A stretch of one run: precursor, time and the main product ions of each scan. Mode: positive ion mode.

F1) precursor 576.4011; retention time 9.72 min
strong (>30%): 133.084 226.949 565.891 573.904 574.404
medium (5-30%): 177.108 184.045 206.094 233.113 249.194 251.125 254.144 310.127 330.179 333.151 402.789 524.015 540.965 561.248 564.427 573.391 574.477

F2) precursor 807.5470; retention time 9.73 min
strong (>30%): 201.042 373.110 385.179 495.306 521.307 523.320 593.325 621.365 803.563 804.564 805.502 805.570
medium (5-30%): 247.241 313.268 469.198 522.303 524.328 649.409 682.428 693.418 789.502 790.521

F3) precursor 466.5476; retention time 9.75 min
strong (>30%): 185.888 186.143 187.095 195.111 205.104 207.133 226.097 254.018 257.184 263.852 278.002 298.267 343.337 347.194 356.098 360.846 419.103 427.744 439.163 445.109 464.266 464.332

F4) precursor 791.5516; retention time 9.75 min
strong (>30%): 223.147 263.238 313.273 315.187 338.253 359.286 374.977 382.202 390.090 441.070 496.299 497.300 511.289 521.308 535.223 537.305 539.287 659.342 663.372 788.485 789.527 789.628

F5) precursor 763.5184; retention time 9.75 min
strong (>30%): 121.102 195.000 208.145 226.944 243.109 288.921 325.233 364.063 398.809 427.106 457.185 467.376 495.296 496.297 509.275 558.924 585.447 605.508
medium (5-30%): 90.974 428.106 579.338 761.477

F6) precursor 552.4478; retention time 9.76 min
strong (>30%): 133.096 145.098 166.100 173.129 175.143 187.147 249.163 254.145 261.166 271.320 275.182 284.305 342.696 354.287 417.238 417.739 418.240 459.358 460.373 487.315 540.031 550.618

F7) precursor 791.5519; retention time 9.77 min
strong (>30%): 122.108 217.197 250.150 313.265 381.094 383.098 390.228 422.148 454.759 495.291 496.297 511.296 512.220 522.305 537.310 538.303 539.291 611.433 777.900 787.452 789.432 789.522

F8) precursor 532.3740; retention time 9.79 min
strong (>30%): 133.087 181.101 192.065 204.177 236.055 254.068 255.062 290.079 385.658 395.236 395.728 423.831 474.331 491.164 515.189 521.872 529.380 529.544 529.879 530.322 530.371 530.496

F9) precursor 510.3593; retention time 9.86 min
strong (>30%): 499.351 508.581
medium (5-30%): 147.097 183.082 247.131 254.141 260.154 263.125 265.189 276.156 284.309 306.887 318.201 359.278 371.696 373.219 500.874 507.268 507.331 507.800 508.370 508.668

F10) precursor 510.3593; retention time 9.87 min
strong (>30%): 508.577
medium (5-30%): 161.061 165.096 187.073 194.042 198.150 233.135 242.976 247.094 254.275 342.173 342.357 373.152 392.132 415.250 461.779 499.355 499.849 500.346 507.874 508.348 508.379

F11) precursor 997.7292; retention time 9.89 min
strong (>30%): 109.064 156.074 157.098 166.131 233.117 251.250 269.190 295.145 362.231 368.217 397.154 420.902 426.195 463.342 485.368 486.325 572.337 597.411 721.427 813.503 994.665 995.750

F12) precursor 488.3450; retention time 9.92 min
strong (>30%): 133.103 165.061 188.105 214.178 254.141 270.315 292.225 351.199 358.273 359.702 362.724 381.273 445.341 454.955 470.442 477.831 485.285 485.816 486.287 486.351 486.412 486.494

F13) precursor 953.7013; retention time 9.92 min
strong (>30%): 177.087 179.130 214.097 233.117 257.127 307.156 310.829 418.294 469.204 529.388 533.223 551.417 590.273 595.240 615.241 616.222 620.190 643.222 673.285 675.242 695.053 732.244

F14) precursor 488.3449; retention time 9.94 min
strong (>30%): 166.090 209.058 254.146 351.701 442.686 470.546 477.337 481.282 485.346 486.357
medium (5-30%): 213.169 232.128 233.117 242.102 265.140 359.672 360.703 379.988 391.176 406.332 429.269 477.838

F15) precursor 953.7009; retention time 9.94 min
strong (>30%): 118.075 123.042 207.136 209.137 223.118 316.135 321.119 332.912 467.369 494.564 542.249 576.635 587.222 596.216 616.257 630.242 630.282 675.240 701.395 809.176 861.611 950.570

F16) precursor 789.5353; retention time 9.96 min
strong (>30%): 311.255 313.266 319.218 337.272 341.221 368.145 465.364 495.289 495.355 509.272 512.185 521.313 535.295 537.294 539.288 589.480 613.486 785.543 785.596 786.550 787.412 787.503

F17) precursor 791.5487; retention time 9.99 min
strong (>30%): 495.293 789.505
medium (5-30%): 149.133 235.199 246.154 299.083 313.273 359.087 473.304 492.369 496.289 509.274 511.282 521.305 522.328 531.411 535.289 537.292 540.296 611.410 679.402 788.561

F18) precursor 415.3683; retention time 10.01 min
strong (>30%): 109.103 119.081 135.075 135.116 137.135 145.102 147.113 161.096 163.144 175.117 177.138 199.146 226.173 229.155 319.146 344.264 379.326 397.347 398.343 412.479 413.292 413.373

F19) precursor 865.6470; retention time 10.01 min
strong (>30%): 585.173 755.370 767.350 768.363 769.348
medium (5-30%): 165.056 226.967 294.939 339.102 349.136 374.800 378.914 483.690 487.086 577.237 583.246 584.260 665.427 705.438 769.392 851.471 863.556

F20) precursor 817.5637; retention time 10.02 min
strong (>30%): 184.072 194.999 203.032 262.246 281.170 313.270 323.223 335.265 337.271 362.333 391.152 515.423 520.305 521.307 528.165 537.298 539.322 609.869 654.584 814.494 814.558 815.512

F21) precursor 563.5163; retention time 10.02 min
strong (>30%): 158.961 199.112 219.137 221.077 221.237 225.085 233.193 284.117 293.185 294.947 295.151 299.034 352.133 362.931 383.207 416.329 430.902 494.278 551.776 560.366 561.339 561.433

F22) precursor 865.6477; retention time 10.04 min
strong (>30%): 270.982 387.034 475.368 583.246 609.267 655.283 697.320 767.365 768.372 794.536
medium (5-30%): 331.167 343.098 367.149 376.172 430.902 459.058 467.538 566.188 579.252 798.781 799.495 829.528

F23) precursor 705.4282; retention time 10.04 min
strong (>30%): 427.109
medium (5-30%): 72.969 125.130 133.100 155.046 164.070 207.096 226.949 227.106 243.159 289.252 315.120 323.105 344.156 362.929 409.102 428.118 429.106 463.359 566.894 567.306 701.447

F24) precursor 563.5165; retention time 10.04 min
strong (>30%): 121.061 141.049 145.101 217.197 230.197 266.107 277.885 288.915 312.258 312.283 314.283 340.225 389.198 393.142 399.214 425.130 426.896 443.175 452.292 462.267 561.396 561.429

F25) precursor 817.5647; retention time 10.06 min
strong (>30%): 519.293 521.299 537.309 539.307 591.474 654.600 815.524
medium (5-30%): 127.041 137.027 165.051 177.098 188.992 283.015 320.221 331.288 495.407 508.794 523.324 631.441 655.591 751.464 794.563

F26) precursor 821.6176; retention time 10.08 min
strong (>30%): 522.306 656.601 817.545 818.543 819.542 819.599
medium (5-30%): 111.081 125.097 133.089 143.042 153.134 213.128 313.280 314.263 331.285 419.071 546.153 592.493 655.605 689.868 818.628 819.458

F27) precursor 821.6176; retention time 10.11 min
strong (>30%): 149.095 173.098 199.053 207.099 226.944 292.266 311.173 313.282 373.100 383.133 393.292 394.295 429.239 435.326 447.266 455.334 485.359 502.127 655.611 817.539 818.541 819.536

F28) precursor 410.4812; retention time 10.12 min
strong (>30%): 159.118 205.159 214.256 244.022 286.036 301.137 331.189 336.148 380.197 393.407 395.360 403.237
medium (5-30%): 185.070 187.144 190.989 201.159 206.112 242.278 251.200 277.146 353.314 407.311

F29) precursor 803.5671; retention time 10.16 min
strong (>30%): 413.266
medium (5-30%): 301.139 414.268 415.273 677.385 803.565
weak (<5%): 171.004 243.078 302.139 521.304 801.566

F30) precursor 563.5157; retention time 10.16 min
strong (>30%): 158.960 187.071 213.157 214.091 226.949 236.046 236.114 279.191 289.158 294.923 362.931 384.135 417.443 456.174 494.257 495.297 527.352 532.364 546.470 560.489 561.254 561.433

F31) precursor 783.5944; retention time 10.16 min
strong (>30%): 393.297 413.263
medium (5-30%): 135.118 166.085 177.085 233.122 314.292 359.189 373.114 394.298 395.310 413.326 414.271 414.322 415.279 417.451 451.442 762.581 763.581 779.555 781.521 781.589

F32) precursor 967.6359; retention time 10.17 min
strong (>30%): 494.563 495.299 495.570 496.297
medium (5-30%): 267.147 389.266 451.384 458.195 473.187 473.313 492.307 495.200 496.559 627.258 632.177 677.479 814.330 833.527 938.533 963.578 965.572 965.625

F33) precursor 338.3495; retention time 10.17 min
strong (>30%): 149.134 303.304 321.315
medium (5-30%): 73.080 111.081 114.094 142.120 153.124 165.163 170.150 179.178 184.164 191.104 191.177 195.184 207.214 212.196 212.222 227.137 268.264 319.193 322.315

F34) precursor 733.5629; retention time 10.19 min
strong (>30%): 135.120 149.101 149.138 154.082 158.963 187.147 252.125 263.126 269.128 269.177 303.193 306.062 319.172 349.241 359.098 413.262 443.218 449.247 494.545 576.880 725.443 729.474

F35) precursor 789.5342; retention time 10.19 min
strong (>30%): 337.276 451.372 495.289 497.300 509.273 521.310 522.310 786.544
medium (5-30%): 159.082 197.138 229.122 311.253 345.203 362.925 421.087 452.381 496.293 510.266 535.279 627.452 787.495 787.580

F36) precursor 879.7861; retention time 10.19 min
strong (>30%): 451.375 452.379
medium (5-30%): 453.384
weak (<5%): 159.125 165.053 215.991 235.179 257.127 289.917 315.160 347.076 347.354 451.320 451.530 455.358 457.358 495.563 500.328 520.220 583.258 807.496 877.561

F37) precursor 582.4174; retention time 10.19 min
strong (>30%): 137.107 159.120 235.124 241.128 244.178 259.221 291.104 299.073 301.212 303.061 346.020 362.921 405.362 428.123 504.262 514.313 529.306 575.290 579.392 580.231 580.413 580.509

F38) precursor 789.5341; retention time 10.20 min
strong (>30%): 179.141 243.087 317.204 337.273 339.282 495.292 496.296 521.309 522.325 535.281 576.798 613.471 631.504 785.540 786.048 786.546 787.039 787.576
medium (5-30%): 206.115 509.268 611.497 770.874

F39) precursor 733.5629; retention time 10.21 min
strong (>30%): 131.088 184.067 226.945 239.234 263.126 274.064 276.200 323.163 336.922 345.203 377.092 378.312 383.305 390.189 420.163 458.195 481.290 497.159 529.384 711.955 730.396 731.481

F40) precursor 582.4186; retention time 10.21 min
strong (>30%): 121.061 125.095 135.085 137.133 170.986 207.073 245.087 255.289 297.142 299.111 323.120 333.083 423.352 451.443 483.293 565.276 578.846 579.256 579.914 580.252 580.340 580.585

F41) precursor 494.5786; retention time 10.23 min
strong (>30%): 128.082 163.040 179.175 184.892 207.905 225.918 226.945 255.212 263.087 270.319 271.324 310.012 316.681 318.792 329.324 336.232 395.170 431.313 437.239 454.365 456.115 492.794

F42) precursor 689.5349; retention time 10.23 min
strong (>30%): 159.117 197.972 211.131 239.237 251.150 257.009 284.291 289.182 409.130 412.482 423.000 460.289 520.683 549.496 550.722 640.234 651.416 674.303 686.452 687.375 687.493 687.754

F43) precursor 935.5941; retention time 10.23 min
strong (>30%): 226.954 233.221 282.146 326.189 546.373 550.245 592.069 601.227 602.228 621.237 627.244 629.246 633.259 654.263 656.944 657.349 659.271 660.255 681.341 767.352 865.509 869.481

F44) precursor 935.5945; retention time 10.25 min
strong (>30%): 311.264 373.203 403.126 495.284 504.253 608.210 621.232 622.237 627.245 655.336 656.337 657.340 658.347 681.343 682.340 683.366 767.358 865.490 931.666
medium (5-30%): 255.142 644.235 866.506

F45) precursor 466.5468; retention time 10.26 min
strong (>30%): 128.948 145.099 170.991 209.915 214.257 216.969 223.147 242.280 243.293 269.305 391.027 401.003 419.291 420.274 423.340 427.297 431.275 463.363 464.281

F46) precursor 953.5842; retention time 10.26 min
strong (>30%): 615.243 616.249 617.242
medium (5-30%): 221.107 273.116 525.220 525.914 526.210 528.221 539.269 555.188 556.185 559.229 588.215 618.250 643.213 675.250 677.249 893.550 894.522 922.559 951.552

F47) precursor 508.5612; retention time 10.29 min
strong (>30%): 133.087 163.149 167.069 184.978 195.053 210.114 225.018 242.285 282.313 284.288 306.901 320.293 325.176 340.354 341.151 384.791 441.291 486.817 488.513 492.522 505.364 506.474

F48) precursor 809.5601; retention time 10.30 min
strong (>30%): 301.087 313.275 357.150 373.106 385.185 457.200 483.223 495.291 551.276 563.465 595.338 679.393 807.526
medium (5-30%): 185.041 289.209 302.095 511.252 523.323 596.338 668.407 707.448 805.533

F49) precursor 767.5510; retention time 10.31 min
strong (>30%): 497.305 765.540
medium (5-30%): 135.085 158.962 176.990 177.085 183.102 209.115 239.229 311.156 313.276 337.268 362.930 430.911 441.795 480.414 496.290 498.301 511.287 522.328 566.896 588.461

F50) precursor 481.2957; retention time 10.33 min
strong (>30%): 95.082 175.170 175.953 244.132 299.755 304.139 346.161 385.088 404.121 409.274 415.283 430.123 439.299 441.311 479.259 479.341 479.426

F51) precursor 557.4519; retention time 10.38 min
strong (>30%): 173.045 190.085 233.121 236.050 251.040 264.081 265.082 280.078 282.091 291.192 309.213 355.145 370.156 377.219 395.656 400.998 470.357 514.344 515.346 553.898 554.374 555.308

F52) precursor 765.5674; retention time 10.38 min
strong (>30%): 84.868 139.085 211.108 219.205 226.950 239.231 288.928 309.192 313.268 335.258 409.089 497.301 509.303 510.308 511.320 571.509 589.462 607.474 763.490 763.513 763.533 763.959

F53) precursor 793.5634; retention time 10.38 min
strong (>30%): 149.132 176.995 187.141 243.083 257.155 277.226 329.089 336.225 337.275 495.289 499.153 517.375 523.322 524.332 613.484 665.388 666.395 778.200 789.500 790.508 791.446 791.521

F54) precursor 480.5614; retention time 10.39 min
strong (>30%): 133.098 197.124 221.986 229.138 241.236 256.304 284.295 285.209 322.812 329.078 344.973 352.103 403.249 413.273 439.351 462.396 465.508 473.078 477.348 478.204 478.298 478.779

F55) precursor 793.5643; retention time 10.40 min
strong (>30%): 495.291 496.299 497.298 511.293 523.329 539.320 541.318 665.398 790.508 791.527
medium (5-30%): 119.090 219.208 323.273 337.268 437.188 445.231 498.303 544.225 627.531 659.076 724.599 789.505

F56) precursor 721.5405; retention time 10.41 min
strong (>30%): 193.110 201.108 219.060 233.184 268.958 280.186 289.171 294.943 313.184 347.116 363.156 441.029 451.937 452.182 467.309 470.178 627.422 685.422 702.201 717.359 719.406 719.816

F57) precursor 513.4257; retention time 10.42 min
strong (>30%): 470.358 510.554
medium (5-30%): 127.052 129.068 168.107 187.033 192.063 231.016 238.069 254.142 254.285 279.165 306.900 311.082 352.163 471.382 472.363 481.182 488.878 510.508 511.262 511.582

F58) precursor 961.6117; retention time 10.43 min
strong (>30%): 219.025 249.091 274.140 345.025 362.923 376.972 404.201 427.090 427.247 513.325 517.409 535.288 557.415 621.192 635.233 665.330 681.348 682.340 683.357 684.356 704.397 801.405

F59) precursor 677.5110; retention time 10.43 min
strong (>30%): 127.039 199.096 385.104 400.210 419.243 430.920 479.097 533.066 606.905 674.524 674.582 675.295 675.472
medium (5-30%): 135.110 197.082 252.128 310.236 344.231 407.135 473.928 599.461 632.427

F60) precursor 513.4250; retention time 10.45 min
strong (>30%): 470.357 510.339 510.562 510.848 511.341 511.555
medium (5-30%): 56.933 145.963 233.163 277.140 306.832 362.016 376.822 377.220 414.262 426.178 471.390 471.798 473.386 493.567 509.585 511.843

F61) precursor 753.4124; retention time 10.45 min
strong (>30%): 497.151 499.149
medium (5-30%): 193.082 237.109 249.140 253.204 293.170 311.254 321.162 339.191 402.315 417.220 418.230 498.150 498.307 500.146 511.401 557.274 577.405 578.419 590.481 751.537

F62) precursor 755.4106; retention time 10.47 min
strong (>30%): 753.389
medium (5-30%): 237.111 321.166 497.149 498.152 499.147 500.152 752.541 753.554
weak (<5%): 193.084 203.029 272.009 277.143 311.261 418.226 427.238 481.143 507.400 589.477 591.496 751.537 753.242

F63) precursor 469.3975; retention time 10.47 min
strong (>30%): 466.532 467.534
medium (5-30%): 95.049 237.139 267.134 269.298 295.121 357.200 375.366 391.971 394.268 416.846 420.768 431.213 452.455 456.310 466.114 466.316 466.826 467.245 467.292 467.362

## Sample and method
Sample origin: Cyanobacteria
Mass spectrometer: maXis
Preparation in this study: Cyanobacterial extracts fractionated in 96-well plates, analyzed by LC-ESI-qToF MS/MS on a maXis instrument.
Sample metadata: method: LC-ESI-qToF MS/MS, maXis
Data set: Cyanobacteria
MassIVE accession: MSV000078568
